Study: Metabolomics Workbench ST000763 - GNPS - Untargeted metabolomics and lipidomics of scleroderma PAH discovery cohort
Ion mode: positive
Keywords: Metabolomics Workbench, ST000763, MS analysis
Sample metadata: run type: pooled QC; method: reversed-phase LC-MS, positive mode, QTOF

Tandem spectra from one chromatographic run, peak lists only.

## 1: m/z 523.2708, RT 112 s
strong [above 20% of base peak]: m/z 184.0732, 185.0766, 505.3477, 523.2718
medium [5-20%]: m/z 59.0631, 104.1078, 105.1130, 125.0019, 340.2892
weak [below 5%]: m/z 359.1895

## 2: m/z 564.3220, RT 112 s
strong [above 20% of base peak]: m/z 235.1492, 331.1486, 564.3262
medium [5-20%]: m/z 100.1131, 220.1242, 223.1485, 237.1633, 313.1370, 465.2224
weak [below 5%]: m/z 119.0862, 216.1770, 281.1097, 339.2545, 340.2525, 547.2665

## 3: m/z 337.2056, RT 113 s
strong [above 20% of base peak]: m/z 151.0956, 152.0981, 238.1547, 319.1933, 320.2914
medium [5-20%]: m/z 89.0628, 100.1129, 133.0863, 167.0377, 199.0241, 236.1473, 254.1907, 279.0976
weak [below 5%]: m/z 141.1012, 153.0204

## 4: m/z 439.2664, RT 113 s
strong [above 20% of base peak]: m/z 319.1946
medium [5-20%]: m/z 379.2152

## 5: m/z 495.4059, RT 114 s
strong [above 20% of base peak]: m/z 435.1734, 441.3636, 459.3774, 477.3936, 495.3994
medium [5-20%]: m/z 100.1157, 165.0336, 229.0016, 235.1322, 325.2083, 359.2920, 393.3665, 417.3683, 439.1765, 442.3233
weak [below 5%]: m/z 95.0877, 147.1182, 166.0223, 317.2490, 319.2053, 431.3894, 441.3890

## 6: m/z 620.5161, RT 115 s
strong [above 20% of base peak]: m/z 465.1786, 521.2439, 620.5214
medium [5-20%]: m/z 100.1128, 184.0735, 213.0511, 259.0131, 409.1149

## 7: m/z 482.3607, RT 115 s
strong [above 20% of base peak]: m/z 283.1758, 465.3788, 482.3657
medium [5-20%]: m/z 89.0610, 104.1079, 133.0855, 177.1119, 184.0721

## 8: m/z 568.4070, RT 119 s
strong [above 20% of base peak]: m/z 510.3563
medium [5-20%]: m/z 184.0732, 492.3453, 568.4091

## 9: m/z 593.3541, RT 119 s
strong [above 20% of base peak]: m/z 477.1201, 510.3614, 575.4614, 576.4638
medium [5-20%]: m/z 59.0662, 101.1153, 104.1083, 155.1067, 184.0750, 231.0129, 405.3467, 437.1819, 455.1339, 461.3578, 473.2645, 473.3335, 477.2973, 489.1828, 495.0745, 496.0824, 496.1044, 510.3342, 511.1811, 513.2590, 532.3387, 533.2297, 533.3280, 533.3535, 539.4302, 548.2661, 557.4392, 557.4561, 558.4121, 558.4547
weak [below 5%]: m/z 100.1147, 418.2304

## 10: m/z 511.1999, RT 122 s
strong [above 20% of base peak]: m/z 104.1079, 184.0733, 185.0767, 455.1361, 493.3481, 511.1962
medium [5-20%]: m/z 105.1114, 124.9997, 328.2927, 492.3459
weak [below 5%]: m/z 86.0975

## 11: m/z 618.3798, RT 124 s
strong [above 20% of base peak]: m/z 88.0770, 88.1138, 119.0861, 531.2734
medium [5-20%]: m/z 133.0652, 263.1275, 397.1993, 411.1805
weak [below 5%]: m/z 307.1183

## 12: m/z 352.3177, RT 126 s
strong [above 20% of base peak]: m/z 335.2982
medium [5-20%]: m/z 123.1183, 149.1295, 155.0833, 194.1222, 195.1732, 269.1232, 279.0984, 310.1453, 310.1702, 317.2854, 317.2985, 335.2733
weak [below 5%]: m/z 81.0728, 97.0631, 109.1114, 160.1241
